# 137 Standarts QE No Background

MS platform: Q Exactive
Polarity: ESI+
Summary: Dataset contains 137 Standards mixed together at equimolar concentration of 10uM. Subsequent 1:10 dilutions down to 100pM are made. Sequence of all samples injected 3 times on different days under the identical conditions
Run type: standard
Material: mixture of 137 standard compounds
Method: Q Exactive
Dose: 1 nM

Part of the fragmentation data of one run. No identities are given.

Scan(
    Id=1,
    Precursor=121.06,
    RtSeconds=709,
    mzs=np.array([81.045, 121.064, 93.070, 91.055]),
    intensities=np.array([999, 898, 243, 53])
)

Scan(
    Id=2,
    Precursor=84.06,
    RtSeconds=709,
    mzs=np.array([84.056, 84.045, 84.064, 84.081]),
    intensities=np.array([999, 717, 460, 127])
)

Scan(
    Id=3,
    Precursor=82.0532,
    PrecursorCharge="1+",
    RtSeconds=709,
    mzs=np.array([82.053, 82.066, 82.049, 81.045]),
    intensities=np.array([999, 618, 443, 386])
)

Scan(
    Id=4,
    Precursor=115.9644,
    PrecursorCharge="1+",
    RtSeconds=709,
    mzs=np.array([92.949, 115.965, 93.037, 75.027, 88.076, 83.057]),
    intensities=np.array([999, 835, 377, 343, 84, 58])
)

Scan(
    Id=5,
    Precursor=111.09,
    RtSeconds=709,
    mzs=np.array([111.092, 88.005, 97.010, 79.000]),
    intensities=np.array([999, 995, 415, 47])
)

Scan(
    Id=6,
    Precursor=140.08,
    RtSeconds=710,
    mzs=np.array([116.972, 98.072, 140.082, 122.072, 99.056, 98.962, 123.092, 97.077, 123.056, 99.092]),
    intensities=np.array([999, 702, 496, 348, 281, 98, 92, 70, 51, 45])
)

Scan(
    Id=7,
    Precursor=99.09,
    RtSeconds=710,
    mzs=np.array([82.066, 88.005, 99.092, 97.010, 81.071, 79.000]),
    intensities=np.array([999, 589, 337, 243, 211, 50])
)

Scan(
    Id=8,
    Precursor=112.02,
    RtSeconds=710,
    mzs=np.array([89.003, 98.008, 95.061, 85.077, 88.005, 79.997]),
    intensities=np.array([999, 338, 210, 188, 79, 62])
)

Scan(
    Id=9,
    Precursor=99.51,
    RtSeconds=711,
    mzs=np.array([88.005, 97.010, 83.086]),
    intensities=np.array([999, 433, 93])
)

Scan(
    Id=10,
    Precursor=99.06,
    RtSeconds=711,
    mzs=np.array([88.005, 97.010, 87.005, 79.000]),
    intensities=np.array([999, 354, 52, 51])
)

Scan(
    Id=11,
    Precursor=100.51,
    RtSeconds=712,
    mzs=np.array([89.003, 98.008, 83.086, 79.997]),
    intensities=np.array([999, 360, 348, 51])
)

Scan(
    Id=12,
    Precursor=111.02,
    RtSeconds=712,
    mzs=np.array([88.005, 97.010, 78.999]),
    intensities=np.array([999, 357, 52])
)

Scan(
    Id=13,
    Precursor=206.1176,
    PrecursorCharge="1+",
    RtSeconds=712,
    mzs=np.array([206.118, 148.087, 107.061, 189.091, 123.044, 165.113, 149.060, 165.091, 124.087, 161.096, 116.053, 189.112, 164.106]),
    intensities=np.array([999, 227, 166, 150, 107, 106, 96, 68, 65, 18, 14, 12, 11])
)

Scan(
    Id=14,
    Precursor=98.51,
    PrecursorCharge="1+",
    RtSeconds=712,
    mzs=np.array([87.005, 77.999, 90.948, 96.010]),
    intensities=np.array([999, 154, 72, 59])
)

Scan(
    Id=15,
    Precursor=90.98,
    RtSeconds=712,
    mzs=np.array([88.005, 89.002, 84.946, 86.942, 78.999]),
    intensities=np.array([999, 453, 101, 43, 42])
)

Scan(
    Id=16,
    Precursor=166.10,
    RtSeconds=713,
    mzs=np.array([124.087, 166.097, 115.964, 142.967, 125.071]),
    intensities=np.array([999, 399, 239, 136, 89])
)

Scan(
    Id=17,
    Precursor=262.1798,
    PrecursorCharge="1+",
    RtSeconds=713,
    mzs=np.array([262.180, 84.960, 256.887, 238.876, 189.092, 226.879, 245.154, 182.888, 228.891, 199.891, 217.902, 102.970, 113.964, 244.889]),
    intensities=np.array([999, 362, 130, 122, 57, 56, 41, 34, 32, 31, 31, 29, 29, 27])
)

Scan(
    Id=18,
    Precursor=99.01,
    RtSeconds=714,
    mzs=np.array([88.005, 87.005, 97.010, 77.999, 90.948, 79.000, 96.010, 84.946]),
    intensities=np.array([999, 580, 349, 106, 66, 62, 45, 45])
)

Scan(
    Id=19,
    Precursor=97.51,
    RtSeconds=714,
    mzs=np.array([86.007, 90.948, 77.002, 88.953, 95.012, 88.005]),
    intensities=np.array([999, 240, 227, 101, 97, 84])
)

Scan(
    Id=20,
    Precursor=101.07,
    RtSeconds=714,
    mzs=np.array([89.003, 101.071, 90.001, 98.008, 99.007, 79.997, 83.050]),
    intensities=np.array([999, 583, 417, 365, 167, 58, 41])
)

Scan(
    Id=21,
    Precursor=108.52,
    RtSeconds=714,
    mzs=np.array([86.007, 77.002, 85.007]),
    intensities=np.array([999, 180, 138])
)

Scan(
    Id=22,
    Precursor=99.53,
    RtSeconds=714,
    mzs=np.array([88.005, 97.010]),
    intensities=np.array([999, 418])
)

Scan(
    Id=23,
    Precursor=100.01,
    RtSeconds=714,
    mzs=np.array([88.005, 89.003, 97.010, 98.008, 83.086, 79.997, 79.000]),
    intensities=np.array([999, 990, 413, 338, 87, 72, 64])
)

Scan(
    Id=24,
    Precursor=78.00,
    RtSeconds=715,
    mzs=np.array([75.497, 77.999, 75.046]),
    intensities=np.array([999, 789, 70])
)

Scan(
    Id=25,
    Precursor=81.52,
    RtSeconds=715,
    mzs=np.array([79.019, 79.055]),
    intensities=np.array([999, 96])
)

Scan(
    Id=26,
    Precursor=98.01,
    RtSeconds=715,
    mzs=np.array([87.005, 77.999, 90.948]),
    intensities=np.array([999, 257, 127])
)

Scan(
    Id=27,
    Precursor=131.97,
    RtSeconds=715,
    mzs=np.array([90.904, 88.005, 113.964, 97.010, 89.003, 121.966, 108.914, 115.964]),
    intensities=np.array([999, 189, 160, 103, 79, 50, 45, 44])
)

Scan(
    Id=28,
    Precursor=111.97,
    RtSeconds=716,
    mzs=np.array([89.003, 98.008, 88.953, 88.005, 111.969]),
    intensities=np.array([999, 405, 82, 70, 65])
)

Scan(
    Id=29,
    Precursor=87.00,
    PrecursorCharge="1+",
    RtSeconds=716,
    mzs=np.array([85.007, 77.999]),
    intensities=np.array([999, 315])
)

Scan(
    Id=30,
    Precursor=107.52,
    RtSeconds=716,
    mzs=np.array([79.055, 85.007, 91.055, 81.071, 105.070, 94.013, 76.002, 88.953]),
    intensities=np.array([999, 993, 288, 109, 82, 73, 62, 41])
)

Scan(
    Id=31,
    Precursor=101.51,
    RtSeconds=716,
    mzs=np.array([79.019, 90.001, 88.024, 99.007, 83.050, 89.003]),
    intensities=np.array([999, 744, 333, 290, 112, 63])
)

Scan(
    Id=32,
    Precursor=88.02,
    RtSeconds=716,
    mzs=np.array([86.007, 77.002, 85.007]),
    intensities=np.array([999, 292, 103])
)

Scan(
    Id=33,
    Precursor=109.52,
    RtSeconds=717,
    mzs=np.array([87.005, 77.999, 96.010, 85.007, 86.007]),
    intensities=np.array([999, 172, 61, 59, 50])
)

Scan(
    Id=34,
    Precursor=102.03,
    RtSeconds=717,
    mzs=np.array([79.018, 88.024, 90.001, 91.001, 99.006]),
    intensities=np.array([999, 255, 144, 84, 41])
)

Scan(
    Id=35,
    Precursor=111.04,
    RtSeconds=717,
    mzs=np.array([88.005, 97.010, 87.005]),
    intensities=np.array([999, 383, 57])
)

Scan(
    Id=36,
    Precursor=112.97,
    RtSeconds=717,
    mzs=np.array([90.001, 99.006, 84.960, 89.951, 89.003, 112.967, 90.948, 95.086, 95.050, 98.008, 80.996]),
    intensities=np.array([999, 339, 246, 164, 148, 137, 123, 115, 73, 65, 42])
)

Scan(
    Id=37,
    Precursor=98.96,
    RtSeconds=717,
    mzs=np.array([87.005, 88.005, 77.999, 96.010, 90.948, 97.010]),
    intensities=np.array([999, 225, 204, 93, 56, 46])
)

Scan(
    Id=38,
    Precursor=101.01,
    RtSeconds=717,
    mzs=np.array([89.003, 98.008, 90.001, 83.050, 99.006, 79.997]),
    intensities=np.array([999, 416, 128, 115, 55, 40])
)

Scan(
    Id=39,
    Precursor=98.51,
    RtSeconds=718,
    mzs=np.array([87.005, 77.999, 96.010]),
    intensities=np.array([999, 245, 103])
)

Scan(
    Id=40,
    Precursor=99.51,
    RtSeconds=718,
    mzs=np.array([88.005, 97.010, 79.000]),
    intensities=np.array([999, 351, 87])
)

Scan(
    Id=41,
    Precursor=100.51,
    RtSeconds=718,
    mzs=np.array([89.003, 98.008]),
    intensities=np.array([999, 392])
)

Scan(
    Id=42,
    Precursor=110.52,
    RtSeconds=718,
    mzs=np.array([87.005, 88.005, 77.999, 97.010, 96.010, 85.007]),
    intensities=np.array([999, 444, 219, 171, 70, 46])
)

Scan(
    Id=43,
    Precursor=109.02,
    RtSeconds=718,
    mzs=np.array([86.007, 77.002, 95.012, 84.010, 81.071]),
    intensities=np.array([999, 171, 65, 51, 42])
)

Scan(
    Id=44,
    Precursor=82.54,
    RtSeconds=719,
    mzs=np.array([80.035, 77.999, 77.030]),
    intensities=np.array([999, 537, 100])
)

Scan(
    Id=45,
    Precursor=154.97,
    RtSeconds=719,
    mzs=np.array([113.964, 131.974, 131.951, 90.948, 149.962, 83.930, 85.946, 140.951, 113.941, 102.949, 126.972, 119.951, 118.943]),
    intensities=np.array([999, 230, 167, 112, 110, 95, 84, 73, 60, 47, 43, 42, 41])
)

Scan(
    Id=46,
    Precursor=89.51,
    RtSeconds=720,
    mzs=np.array([87.005, 77.999]),
    intensities=np.array([999, 242])
)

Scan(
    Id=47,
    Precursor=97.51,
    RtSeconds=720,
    mzs=np.array([86.007, 77.002, 88.953, 90.948]),
    intensities=np.array([999, 189, 92, 65])
)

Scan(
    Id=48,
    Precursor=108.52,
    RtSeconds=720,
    mzs=np.array([86.007, 85.007, 81.070, 88.005, 77.002, 95.012, 84.010]),
    intensities=np.array([999, 166, 144, 120, 95, 45, 41])
)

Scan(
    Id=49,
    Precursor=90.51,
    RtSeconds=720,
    mzs=np.array([88.005, 84.946, 87.005, 79.019, 79.000]),
    intensities=np.array([999, 87, 68, 55, 41])
)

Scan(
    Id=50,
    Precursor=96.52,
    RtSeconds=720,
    mzs=np.array([85.007, 90.948, 87.005, 94.013, 76.002]),
    intensities=np.array([999, 222, 133, 104, 79])
)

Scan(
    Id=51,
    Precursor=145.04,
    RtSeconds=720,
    mzs=np.array([121.966, 122.020, 103.956]),
    intensities=np.array([999, 721, 114])
)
